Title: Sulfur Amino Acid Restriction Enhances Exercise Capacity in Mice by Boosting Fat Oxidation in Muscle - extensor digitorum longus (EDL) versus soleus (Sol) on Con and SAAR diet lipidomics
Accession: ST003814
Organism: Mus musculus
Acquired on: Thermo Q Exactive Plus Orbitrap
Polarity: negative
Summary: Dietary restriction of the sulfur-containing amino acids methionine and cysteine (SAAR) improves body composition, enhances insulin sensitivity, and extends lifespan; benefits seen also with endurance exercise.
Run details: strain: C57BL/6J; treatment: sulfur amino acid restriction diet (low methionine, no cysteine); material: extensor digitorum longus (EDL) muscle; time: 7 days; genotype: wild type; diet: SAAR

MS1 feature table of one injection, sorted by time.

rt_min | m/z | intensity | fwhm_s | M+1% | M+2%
16.96 | 916.700 | 1.1e5 | 11 | - | -
16.96 | 749.589 | 9.1e4 | 7 | - | -
16.96 | 707.229 | 8.7e4 | 7 | - | -
16.98 | 529.463 | 6.2e5 | 8 | 37 | -
16.98 | 637.542 | 2.0e5 | 10 | 45 | -
16.98 | 902.856 | 1.3e5 | 8 | - | -
16.98 | 577.557 | 1.1e5 | 22 | - | -
16.98 | 580.568 | 1.1e5 | 8 | - | -
17.01 | 549.562 | 6.3e5 | 38 | 40 | 9
17.01 | 789.770 | 2.8e5 | 11 | 65 | -
17.01 | 639.632 | 1.8e5 | 43 | 48 | -
17.01 | 891.692 | 1.7e5 | 18 | 62 | -
17.01 | 760.284 | 1.1e5 | 17 | 49 | -
17.01 | 884.720 | 1.1e5 | 10 | 66 | -
17.01 | 735.398 | 1.1e5 | 7 | - | -
17.03 | 941.710 | 1.2e5 | 17 | 65 | -
17.05 | 723.480 | 8.5e4 | 24 | 80 | -
17.08 | 829.802 | 1.9e5 | 13 | 65 | -
17.10 | 917.708 | 5.4e5 | 15 | 64 | -
17.10 | 559.453 | 2.0e5 | 22 | 46 | -
17.10 | 752.676 | 1.9e5 | 13 | 49 | -
17.10 | 914.731 | 1.5e5 | 8 | 54 | -
17.10 | 731.585 | 1.4e5 | 7 | 65 | -
17.10 | 702.619 | 1.3e5 | 28 | - | -
17.12 | 711.558 | 7.5e5 | 10 | 54 | -
17.12 | 573.469 | 4.3e5 | 43 | - | -
17.12 | 683.639 | 2.1e5 | 8 | - | -
17.12 | 729.713 | 1.3e5 | 11 | - | -
17.12 | 730.718 | 1.0e5 | 6 | - | -
17.12 | 519.348 | 9.2e4 | 111 | - | -
17.15 | 726.664 | 3.6e5 | 10 | - | -
17.15 | 575.578 | 2.0e5 | 11 | 36 | -
17.15 | 803.786 | 8.9e4 | 10 | - | -
17.17 | 707.586 | 1.7e5 | 13 | 45 | -
17.17 | 653.470 | 1.7e5 | 8 | 44 | -
17.17 | 967.722 | 1.0e5 | 20 | 79 | -
17.19 | 738.663 | 3.1e5 | 11 | - | -
17.19 | 527.447 | 9.5e4 | 8 | - | -
17.19 | 714.620 | 8.8e4 | 11 | - | -
17.22 | 670.592 | 6.9e5 | 10 | 44 | 38
